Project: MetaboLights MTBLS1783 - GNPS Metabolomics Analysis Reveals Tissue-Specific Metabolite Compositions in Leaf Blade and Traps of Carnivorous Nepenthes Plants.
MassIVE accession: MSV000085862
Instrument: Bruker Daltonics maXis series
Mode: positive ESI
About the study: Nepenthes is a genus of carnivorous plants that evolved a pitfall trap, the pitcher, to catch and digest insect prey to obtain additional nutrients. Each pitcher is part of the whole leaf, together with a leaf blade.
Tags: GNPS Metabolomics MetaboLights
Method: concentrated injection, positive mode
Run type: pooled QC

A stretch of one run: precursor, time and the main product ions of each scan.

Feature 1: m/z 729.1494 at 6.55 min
153.0184:100 247.0593:66 123.0439:44 271.0588:39 127.0398:38 289.0695:36 287.0563:34 559.1196:33 163.0377:31 139.0385:27 135.0426:24 245.0445:21 603.1157:20 154.0221:18 233.0418:17 283.0582:16 729.1493:15 299.0525:12 409.0899:12 433.0953:12 273.0814:11 541.1129:11

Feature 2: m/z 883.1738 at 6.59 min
153.0176:100 271.0602:47 409.0909:26 283.0582:24 303.0508:20 287.0573:20 563.1207:20 410.0949:20 259.0605:16 139.0381:13 441.0806:12 393.1013:11 247.0583:11 579.1152:10 123.0431:10 272.0618:8 315.0446:7 151.0368:7 154.0216:6 299.0542:6 273.0764:6 564.1192:6

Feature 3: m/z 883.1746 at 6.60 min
153.0181:100 271.0588:53 409.0905:30 283.0598:21 247.0594:15 441.0800:14 259.0599:14 123.0431:13 287.0538:13 410.0927:12 563.1226:11 151.0389:11 299.0536:11 411.1020:10 883.1754:8 303.0516:8 443.0886:8 154.0246:7 393.0976:7 152.0394:6 153.0408:6 713.1516:6

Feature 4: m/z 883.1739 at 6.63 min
153.0190:100 271.0610:62 409.0944:35 259.0604:35 287.0542:24 303.0508:18 123.0447:17 151.0404:17 163.0386:15 411.1116:14 393.0937:13 563.1180:12 441.0811:12 247.0623:11 272.0625:10 291.0786:8 291.1330:7 139.0381:7 295.0653:7 443.0978:7 559.1254:6 273.0722:6

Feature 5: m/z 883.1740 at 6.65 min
153.0180:100 271.0594:34 409.0914:29 123.0423:28 151.0396:16 154.0219:16 441.0855:15 259.0583:14 287.0518:11 410.0990:11 563.1190:11 393.0952:9 273.0807:8 443.0915:8 284.0641:7 247.0582:7 883.1855:7 283.0622:7 139.0399:6 411.1023:5 127.0374:5 86.0803:5

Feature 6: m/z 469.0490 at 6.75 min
153.0182:100 358.9438:19 299.0103:16 310.9668:14 326.0622:13 385.0065:13 167.0367:12 315.0504:12 154.0305:12 159.0820:11 144.0285:10 352.9868:10 253.0500:9 337.0832:9 135.0457:9 287.0582:9 245.0474:9 295.0519:8 435.0121:8 467.0387:8 260.9569:8 328.0210:8

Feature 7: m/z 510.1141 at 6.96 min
153.0182:100 123.0435:98 273.0566:42 139.0379:26 127.0381:24 247.0607:24 154.0199:19 289.0674:17 271.0606:16 165.0527:15 340.0749:15 405.0598:15 285.0651:14 241.0518:14 107.0160:14 163.0359:13 155.0230:13 135.0374:13 125.0237:12 274.0543:12 276.0533:11 209.0306:11

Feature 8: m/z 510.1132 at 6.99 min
153.0172:100 127.0404:56 123.0431:54 147.0438:37 271.0618:26 163.0392:22 124.0471:22 264.0516:19 282.0605:19 204.0366:19 165.0535:18 340.0775:16 245.0438:14 273.0592:14 358.0981:12 427.1087:12 267.0465:12 205.1026:12 231.0309:12 320.0656:12 121.0403:12 139.0387:12

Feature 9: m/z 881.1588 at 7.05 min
153.0179:100 271.0623:28 441.0758:18 409.0905:15 259.0598:11 563.1159:9 283.0615:9 154.0218:9 151.0387:8 415.0809:8 247.0616:7 331.0455:7 301.0666:6 411.1033:6 541.1095:6 289.0712:5 573.0958:5 123.0447:5 409.1282:4 135.0471:4 272.0590:4 421.0952:4

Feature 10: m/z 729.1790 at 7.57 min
127.0381:100 153.0190:88 271.0592:81 151.0379:78 163.0378:70 139.0377:63 409.0969:47 289.0710:45 247.0604:44 123.0452:38 287.0551:34 135.0449:31 410.0966:30 391.0823:21 233.0450:19 275.0551:18 245.0463:14 128.0440:14 269.0479:13 283.0600:13 302.0699:13 427.1094:13

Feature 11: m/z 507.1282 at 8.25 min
345.0753:100 317.0789:59 346.0797:26 507.1346:19 318.0780:11 277.7673:10 277.0183:9 282.1025:6 346.0249:6 487.1781:5 455.1154:4 431.0871:4 445.0987:4 344.7570:4 193.0840:4

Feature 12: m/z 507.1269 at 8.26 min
345.0766:100 317.0826:40 346.0765:12 318.0832:10 345.1372:6 378.1226:5 61.0296:5 303.0490:5 507.1269:5 258.0591:4 151.0423:4 276.0617:4 319.0681:4 83.0138:3 91.0379:3 147.0459:3 247.0541:3 319.0992:3 398.1018:3 331.0717:3 199.1094:3 347.0835:2

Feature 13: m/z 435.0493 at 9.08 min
417.0412:100 435.0534:54 418.0432:19 145.0662:18 433.0377:18 276.9780:17 257.9723:17 415.0280:15 247.9733:15 197.0108:14 271.9892:14 260.9872:13 115.0728:13 228.9652:13 278.9921:12 261.9518:12 272.9953:11 245.9609:10 191.9896:10 256.9973:10 86.0800:9 416.0433:9

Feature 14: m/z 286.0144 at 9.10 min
262.9978:100 115.0517:58 244.9900:57 247.9740:50 216.9947:43 153.0152:37 261.9575:37 218.9742:31 228.9689:31 264.0023:28 272.9939:28 257.9747:26 93.0375:25 121.0290:24 185.9779:23 213.9816:23 271.9839:23 226.9788:22 261.9867:22 281.0096:21 111.0087:20 246.0012:20

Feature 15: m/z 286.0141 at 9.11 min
244.9874:100 263.0016:55 115.0551:35 257.9734:24 229.9700:19 228.9671:18 281.0059:15 231.9803:15 79.0522:14 272.9995:14 276.9754:14 132.0530:12 165.0143:12 215.9811:12 189.0528:11 194.9759:11 179.9458:11 69.0704:11 81.0403:11 125.0275:11 144.9552:10 245.9571:10

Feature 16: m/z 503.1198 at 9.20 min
341.0648:100 282.0535:27 342.0687:26 503.1130:20 295.0551:18 323.0531:16 279.0603:15 269.0743:10 359.0711:9 264.0799:9 89.0591:8 107.0833:8 281.0765:8 271.0626:8 251.0857:8 340.1167:7 269.1108:7 195.0803:6 398.9855:6 341.1162:6 182.0143:6 280.0728:6

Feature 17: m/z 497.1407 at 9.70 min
139.0386:100 207.0633:20 123.0443:13 175.0402:8 140.0430:4 190.0595:4 132.0211:4 140.0607:4 149.0502:4 176.0464:4 157.0430:3 273.0755:3 433.0226:3 317.0827:3 417.2340:3 133.0650:3 147.0439:3 347.0137:2 135.0427:2 208.0645:2 481.1072:2 140.1329:2

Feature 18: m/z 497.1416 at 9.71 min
139.0394:100 207.0640:14 147.0439:10 175.0380:6 123.0463:5 136.0450:5 346.0234:5 138.9513:5 84.0716:5 95.0574:4 119.0452:4 336.9922:3 161.0600:3 111.0421:3 173.0579:3 371.1180:3 79.0348:3 315.0950:3 140.0410:3 317.0974:2 273.1085:2

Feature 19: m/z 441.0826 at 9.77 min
153.0187:100 179.0342:22 271.0594:16 263.0665:12 331.0446:10 167.0527:8 273.0704:8 152.8685:7 219.1355:7 109.1130:6 137.0343:6 123.1151:5 127.0415:5 280.9823:5 81.0753:5 151.0734:5 203.0689:5 154.0192:5 259.0623:5 157.0655:5 244.1498:5 55.0538:4

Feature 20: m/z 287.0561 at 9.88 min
287.0551:100 139.0377:21 123.0418:21 68.9962:18 222.9887:15 153.0159:15 159.0490:14 156.0958:13 89.0380:12 271.2374:12 117.0465:11 145.0685:10 124.0497:9 170.1118:8 137.0220:8 218.8761:8 206.8820:8 254.0845:8 69.9976:7 152.0095:7 105.0688:7 183.0509:7

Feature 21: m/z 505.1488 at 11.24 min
343.0966:100 344.1033:45 184.0379:11 315.0966:11 85.0275:11 218.0614:10 125.0558:10 345.0955:10 344.1367:9 306.0878:9 300.0854:9 302.0898:9 375.1220:8 432.0786:8 254.9011:8 297.0854:7 344.2347:7 505.1479:7 215.0710:6 346.0854:6 259.0573:6 261.0887:6

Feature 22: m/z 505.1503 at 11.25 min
343.0956:100 344.1036:28 300.0738:13 345.0670:9 69.0352:8 85.0274:6 338.0833:6 342.2690:6 505.1534:6 355.1224:5 285.0839:5 124.0440:5 133.0992:5 315.1028:5 317.0834:3

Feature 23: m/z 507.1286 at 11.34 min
345.0768:100 317.0806:35 318.0889:25 346.0842:19 343.0926:16 507.1287:15 319.0898:11 141.0502:9 379.0937:9 355.0859:9 448.1064:9 412.1463:9 341.0621:8 345.2656:8 417.0837:7 344.0938:7 345.3156:7 386.9977:5 243.1016:5

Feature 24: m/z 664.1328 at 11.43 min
488.0947:100 489.1012:46 488.1648:10 189.0802:8 301.0551:8 105.0668:5 420.1083:5 459.0909:5 490.0937:5 504.3229:4 247.0253:4 173.1254:4 355.0555:4 488.8216:4 553.1263:4 274.0457:3 334.0679:3 244.0479:3 503.3405:3 474.9895:3 491.1104:3 85.0317:3

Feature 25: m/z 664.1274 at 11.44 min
488.0941:100 489.1020:46 664.1321:23 188.0703:14 273.0423:10 490.0969:10 583.0441:9 151.1076:7 426.0704:7 488.0092:7 113.0264:7 153.0151:7 235.0354:7 190.0109:6 294.0771:6 198.0593:5 460.0912:5 475.7726:5 503.3346:5 282.0696:5 295.0825:5 233.0137:5

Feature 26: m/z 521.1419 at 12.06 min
359.0912:100 317.0797:95 318.0821:28 360.0960:15 331.0965:14 521.1415:8 159.0409:6 261.0894:6 246.0648:6 131.0470:5 319.0679:5 145.0494:5 316.0937:5 346.0768:5 487.2689:5 317.0435:4 137.0483:4 343.0901:4 371.0527:4 519.0978:4 175.0392:3 295.8150:3

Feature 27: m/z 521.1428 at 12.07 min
317.0785:100 359.0927:67 360.0939:15 331.0992:14 318.0843:9 177.0555:6 361.0943:5 181.0492:5 272.1387:5 192.0772:5 316.0740:4 361.0490:4 319.0824:4 280.0970:4 189.0789:3 194.7992:3 316.6837:3 147.0424:3 327.1055:3 226.0753:3 461.0986:3 127.0365:3

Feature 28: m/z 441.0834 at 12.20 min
153.0176:100 291.0635:23 179.0348:21 271.0553:13 315.0508:11 272.0705:10 154.0247:10 123.0826:10 117.0882:9 97.0300:9 177.0523:9 165.0412:8 238.0560:8 289.0711:8 351.1227:7 308.0644:6 119.0640:6 425.3066:6 147.0436:5 216.0742:5

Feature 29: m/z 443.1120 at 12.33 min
291.0658:100 443.1128:37 263.0703:35 153.0185:20 179.0349:19 119.0464:17 123.0420:17 232.0152:15 264.0795:12 69.9836:12 107.0839:11 106.0388:11 154.0197:11 229.0512:10 123.1123:9 151.0397:9 250.0600:9 292.0687:9 97.0637:9 213.0562:9 262.1520:9 293.0703:8

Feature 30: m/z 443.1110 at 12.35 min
291.0638:100 443.1146:25 153.0160:21 147.0452:18 292.0748:18 154.0239:15 263.0724:12 91.0528:12 280.0669:10 279.0628:9 123.0450:9 265.0883:8 278.0561:8 291.0993:7 331.0402:7 291.2139:6 151.0378:6 292.1068:6 95.0835:6 236.0357:6 123.0805:5 151.0743:5

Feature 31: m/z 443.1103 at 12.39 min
291.0663:100 443.1098:34 292.0710:29 263.0681:26 237.0546:15 251.0660:11 264.0740:11 285.8945:9 293.0796:9 155.0197:8 119.0484:8 235.0743:8 179.0332:6 181.0466:6 243.0759:6 165.0907:6 180.0375:6 279.0668:6 147.0461:6 153.0168:6 255.1951:5 128.0656:5

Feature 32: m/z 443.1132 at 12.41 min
291.0656:100 443.1091:37 292.0740:22 153.0154:16 123.0424:12 273.0537:12 119.0488:10 147.0424:9 332.0592:9 293.0695:9 291.1192:8 148.0469:8 271.0628:8 139.0421:7 235.0712:6 264.0767:6 159.0270:6 91.0523:6 234.1071:6 235.1274:6 136.0467:5 272.0685:5

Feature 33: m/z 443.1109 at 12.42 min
291.0653:100 443.1105:80 153.0215:37 123.0450:30 263.0695:29 292.0643:24 91.0507:21 123.0603:15 293.0829:15 235.0737:13 278.0575:13 151.0780:12 281.0716:12 375.3315:11 108.0220:10 145.0639:9 283.0989:9 249.0600:9 251.1160:8 272.0588:8 279.0615:8 304.0774:8

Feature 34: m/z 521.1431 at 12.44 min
317.0804:100 359.0920:82 360.0921:28 318.0825:25 331.0956:24 316.0672:12 258.0503:8 315.0237:7 319.0897:7 138.0663:7 285.0833:6 359.1444:6 358.8496:6 473.0989:6 343.0957:5 81.0193:5 332.1064:5 358.0816:5 193.0474:4 139.0368:4

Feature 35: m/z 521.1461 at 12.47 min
359.0909:100 317.0796:87 360.0951:25 318.0847:14 316.0738:12 521.1506:7 358.6826:4 359.1512:3 285.0878:3 163.0369:3 209.1141:3 270.0836:3 288.8261:3 298.0622:3 319.0939:3 186.9155:3 209.0773:3 400.0489:3 449.0131:3 362.1025:2 244.1032:2 286.6929:2

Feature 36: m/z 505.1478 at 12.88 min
343.0955:100 344.1014:77 345.0997:14 342.9174:7 261.9169:6 368.1267:6 163.0407:6 363.0689:6 505.1537:6 314.0951:5 315.0959:5 341.0576:4 469.1226:4

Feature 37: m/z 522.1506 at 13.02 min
360.0985:100 361.1042:58 359.0950:38 362.1121:16 360.0533:15 318.0788:14 333.1108:12 291.1083:10 346.0893:10 404.9943:10 345.0762:9 153.0524:9 257.0718:8 334.1105:7 504.3479:7 161.0056:6 332.1009:6 188.0424:6 305.1107:6 289.0857:5

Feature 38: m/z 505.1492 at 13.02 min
343.0987:100 344.1041:27 345.1010:22 277.0927:9 144.0952:8 345.1353:7 315.0978:7 329.0773:6 241.0822:5 342.9835:5 314.6879:5

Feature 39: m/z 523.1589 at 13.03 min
360.0976:100 361.1042:79 359.0897:17 362.1066:17 343.0994:10 333.1119:8 359.0613:6 345.0722:6 468.2137:6 206.0795:5 269.1006:5 303.0974:5 332.1090:5 317.0847:5 346.0840:5 295.0110:5 135.0432:4 360.1580:4 122.0689:4 331.1070:4 327.0694:4 156.0390:4

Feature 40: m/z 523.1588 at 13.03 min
360.0993:100 361.1051:61 359.0899:26 362.1047:18 343.0976:16 346.0808:14 319.0912:14 317.0833:13 135.0437:12 379.8367:10 319.6864:10 332.1067:9 351.1155:9 344.1003:9 180.2095:9 345.0312:9 363.1128:9 289.0882:8 147.1189:7 306.1272:7 315.1036:7 487.3683:7

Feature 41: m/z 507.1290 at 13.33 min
345.0760:100 346.0795:40 317.0829:33 344.0996:17 347.0866:17 97.0985:11 69.0357:9 343.0995:9 350.7865:8 217.0816:8 317.1477:8 316.1119:6 488.1690:5 507.1224:5 275.1802:5

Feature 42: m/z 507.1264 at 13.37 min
345.0753:100 346.0802:40 317.0778:36 346.1144:9 318.0789:8 261.0872:8 344.0996:7 343.1383:6 319.0887:5 507.1336:5 123.0437:5 343.1081:5 288.1948:5 278.1575:5 316.0986:4 317.1496:4

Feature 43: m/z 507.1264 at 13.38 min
345.0767:100 317.0842:31 346.0805:20 347.0796:7 507.1247:6 318.0861:6 284.8335:4 125.0951:4 311.1328:4 123.9163:3 192.9027:3 217.0669:3

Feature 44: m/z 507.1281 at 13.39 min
345.0758:100 317.0823:40 346.0815:26 318.0883:17 343.0920:7 130.9664:6 206.9159:6 305.3315:5 367.1943:5 123.0396:4 260.8889:4 319.0929:4 344.9935:4 244.1296:3 344.1097:3 347.0783:3 354.0755:3

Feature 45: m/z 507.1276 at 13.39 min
345.0766:100 317.0775:44 346.0796:27 227.0966:7 344.1015:7 347.0804:5 317.1307:5 293.0354:4 431.0894:4 415.0710:4 435.0755:4 316.8341:4 324.0203:3 429.0792:3 318.0836:3 319.0895:3 359.8975:2

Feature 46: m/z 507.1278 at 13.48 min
345.0751:100 317.0816:43 346.0800:33 318.0869:6 347.0874:5 317.1262:3 505.5683:3 160.9899:3 372.0460:2 212.9655:2 393.2166:2 346.1521:2 123.1130:2 345.1517:2 492.4035:2 319.0868:2 293.2496:2 331.9943:2 343.1231:2 355.2497:2 112.0104:2 415.9861:2

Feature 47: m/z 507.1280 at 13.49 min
345.0756:100 317.0804:47 346.0810:26 318.0846:8 343.0993:4 507.1304:3 317.1265:3 344.1042:3 347.0880:3 319.0861:2 331.0916:2 346.1189:2 135.0449:2 449.0633:2 315.8965:2 318.6534:2 345.8088:2 344.2375:1 317.3224:1 92.0060:1 173.8694:1

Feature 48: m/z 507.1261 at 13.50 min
345.0754:100 317.0797:46 346.0776:18 318.0853:10 507.1283:6 347.0757:4 344.9611:3 343.0960:3 97.0313:3 254.0426:2 345.7368:2 109.1012:2 305.1670:2 281.7371:2 346.1133:2 241.1009:2 298.1556:2 300.0740:2 364.6668:1 348.0841:1

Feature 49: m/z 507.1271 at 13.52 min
345.0757:100 317.0814:34 346.0781:18 318.0860:7 347.0809:3 343.0986:3 181.0065:2 345.2055:2 136.0683:2 507.1342:2 320.3706:1 263.0486:1 344.1003:1 81.0343:1 318.6653:1

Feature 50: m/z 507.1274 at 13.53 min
345.0758:100 317.0806:31 346.0798:21 318.0872:7 345.1140:5 347.0829:4 343.0994:3 507.1312:3 346.1268:2 344.0996:2 330.0891:2 317.1433:2 348.0889:2 165.0560:2 319.0881:1 373.1117:1 315.0915:1 98.9311:1 219.0745:1 346.0226:1 346.1685:1 423.8646:1

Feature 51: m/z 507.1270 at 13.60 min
345.0754:100 317.0801:41 346.0802:18 318.0811:7 347.0827:4 319.0878:3 507.1253:2 343.1035:2 345.1352:1 317.1407:1

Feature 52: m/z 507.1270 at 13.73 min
345.0753:100 317.0808:31 346.0801:19 318.0830:7 507.1250:4 347.0810:3

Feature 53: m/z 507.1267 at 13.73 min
345.0759:100 317.0804:32 346.0792:18 318.0843:6 347.0819:3 507.1335:2

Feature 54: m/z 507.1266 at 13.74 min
345.0752:100 317.0804:42 346.0792:21 318.0830:10 347.0799:6 507.1268:4 319.0897:1 346.1245:1

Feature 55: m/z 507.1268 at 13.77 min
345.0749:100 317.0806:46 346.0789:20 318.0831:7 507.1295:3 347.0806:2 319.0866:1

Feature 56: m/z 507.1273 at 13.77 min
345.0750:100 317.0811:33 346.0784:19 318.0845:6 347.0831:3 507.1289:3 319.0826:1

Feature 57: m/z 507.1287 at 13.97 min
345.0746:100 317.0807:43 346.0816:25 318.0810:14 344.1043:12 507.1288:6 89.0602:5 347.0914:5 345.1259:4 505.2712:4 113.0074:4 271.0763:4 330.0500:4 242.0546:4 270.8315:4 257.9934:3 297.1740:3 351.8719:3 477.0694:3 319.0861:2 332.7810:2 343.1157:2

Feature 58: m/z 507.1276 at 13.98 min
345.0750:100 317.0814:35 346.0812:24 344.1023:11 318.0838:10 266.0487:6 347.0900:4 102.0953:4 85.0268:3 319.0847:3 342.7987:3 423.9644:3 343.0927:3 344.0748:2 175.0762:2 256.0483:2 345.4138:2 355.2849:2

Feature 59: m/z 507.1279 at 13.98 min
345.0758:100 317.0785:38 346.0821:23 343.0987:9 344.1014:9 346.7039:8 347.0781:7 315.0042:7 69.0344:6 327.2670:6 285.2253:5 149.0935:5 170.9969:5 262.8891:5 312.8690:5 318.0846:4 99.0448:4 204.0768:4 315.1082:4 382.0865:3

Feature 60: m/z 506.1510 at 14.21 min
344.1034:100 345.0722:50 343.0983:45 346.0754:27 345.1059:21 346.1140:12 317.0818:11 329.0742:9 276.0781:9 315.1088:8 278.0424:8 318.0835:8 209.1457:7 344.1456:7 298.0999:6 151.1118:5 298.0759:5
